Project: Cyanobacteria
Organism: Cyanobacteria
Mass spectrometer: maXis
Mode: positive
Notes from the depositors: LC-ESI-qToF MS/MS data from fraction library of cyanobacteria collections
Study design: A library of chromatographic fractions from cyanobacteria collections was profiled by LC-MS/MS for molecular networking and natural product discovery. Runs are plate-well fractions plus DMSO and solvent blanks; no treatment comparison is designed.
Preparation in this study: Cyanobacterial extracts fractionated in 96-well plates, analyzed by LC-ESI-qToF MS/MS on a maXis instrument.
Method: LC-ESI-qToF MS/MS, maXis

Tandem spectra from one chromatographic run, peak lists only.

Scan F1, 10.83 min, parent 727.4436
strong (>30%): 95.085 122.098 149.095 211.199 215.121 229.143 252.209 252.878 263.263 285.241 286.248 311.301 336.282 337.278 388.844 433.045 463.249 523.607 547.482 562.473 572.107 594.795 632.516 633.342 640.452 644.380 658.377 659.381 660.794 688.527 723.426 723.480 725.182 725.410 725.490 725.600

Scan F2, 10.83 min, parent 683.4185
strong (>30%): 129.982 177.112 184.888 226.957 228.953 232.140 247.203 261.114 265.120 267.122 299.235 310.098 347.191 359.265 362.931 407.474 428.857 430.247 440.217 447.898 465.307 481.925 509.270 511.310 538.273 540.889 545.865 546.000 546.353 569.607 613.343 642.402 642.528 663.449 675.666 681.394

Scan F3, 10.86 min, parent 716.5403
strong (>30%): 716.550
medium (5-30%): 158.962 158.986 299.877 302.166 472.777 512.347 565.575 580.842 680.434 713.431
weak (<5%): 189.011 191.173 203.066 226.950 238.908 242.926 260.888 301.074 301.205 305.172 338.799 350.225 430.915 431.918 439.130 439.872 478.352 490.363 513.433 520.408 577.442 645.326 649.442 675.973 714.440

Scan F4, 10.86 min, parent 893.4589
strong (>30%): 789.504 790.505 825.490 826.487 827.484
medium (5-30%): 226.951 227.959 284.811 349.210 360.985 362.929 401.952 441.288 456.871 467.513 480.544 519.283 519.397 524.811 692.874 713.566 758.880 761.137 789.378 791.506 791.555 792.521 793.408 799.483 813.269 813.524 821.499 822.519 828.496 847.470 849.492

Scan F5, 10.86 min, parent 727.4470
strong (>30%): 727.458
medium (5-30%): 158.963 178.991 184.914 199.091 225.150 226.951 250.913 252.878 285.238 307.212 310.906 320.860 341.239 388.853 430.922 455.872 505.296 524.822 525.836 543.396 548.925 549.447 580.880 592.305 640.438 657.361 658.366 658.816 686.449 688.455 694.493 709.527 711.511 725.337 725.508

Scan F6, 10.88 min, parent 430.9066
strong (>30%): 226.950
medium (5-30%): 158.962 227.953 429.163 429.315
weak (<5%): 85.010 139.108 159.966 172.114 177.114 192.016 194.158 198.998 228.950 247.916 264.989 265.161 284.919 285.107 293.681 311.204 327.200 347.167 351.142 362.204 362.931 365.114 374.188 382.395 397.240 415.261 415.305 428.264 429.371

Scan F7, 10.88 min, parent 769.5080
strong (>30%): 226.952 362.927 430.912 498.898 566.883 767.522
medium (5-30%): 147.117 158.965 214.860 226.879 226.990 227.959 248.204 252.875 265.965 284.174 313.281 336.923 341.265 347.175 419.238 471.303 493.279 494.277 517.280 519.298 520.227 578.935 587.465 634.876 638.160 712.515 752.512 761.483 765.496 766.538

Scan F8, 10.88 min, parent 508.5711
strong (>30%): 199.091 441.299 442.299 506.322
medium (5-30%): 129.984 131.068 149.058 158.092 177.128 227.128 229.024 239.961 255.295 257.148 270.308 271.316 271.814 284.328 285.262 287.130 297.162 371.149 374.884 378.394 421.218 437.248 438.257 444.303 444.861 447.252 463.792 471.100 475.264 505.149 506.482 506.962

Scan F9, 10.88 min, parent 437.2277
strong (>30%): 160.964 173.076 180.103 184.885 252.873 320.855 367.105 371.828 434.166 434.216 434.284 435.222 435.295

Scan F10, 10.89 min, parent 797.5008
strong (>30%): 519.290
medium (5-30%): 149.131 158.967 185.044 261.221 335.257 362.920 497.311 520.292 521.294 659.491 727.460 733.479 734.490 794.534
weak (<5%): 95.092 103.038 105.067 111.117 135.117 173.133 201.081 202.078 239.240 253.058 320.864 337.267 363.251 441.368 452.049 510.791 519.030 530.016 615.510 713.534 795.910

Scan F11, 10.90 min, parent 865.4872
strong (>30%): 797.518 798.517
medium (5-30%): 519.290 520.292 799.521 819.494
weak (<5%): 109.103 129.991 158.966 226.949 247.973 259.079 299.069 323.197 325.202 335.255 336.270 349.161 389.863 438.877 441.297 443.386 472.406 480.566 497.313 505.159 521.299 559.286 560.317 563.435 687.419 696.497 706.898 800.528 819.584 820.496

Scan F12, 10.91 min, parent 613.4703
strong (>30%): 197.134 201.160 261.223 274.080 313.268 333.237 335.262 470.911 503.381 530.388 539.439 595.477 596.471 611.351 611.925
medium (5-30%): 135.113 145.097 153.126 161.133 169.105 173.134 175.168 200.163 205.199 211.152 217.193 226.945 249.225 262.227 269.200 287.127 325.248 337.234 469.177 474.770 603.936
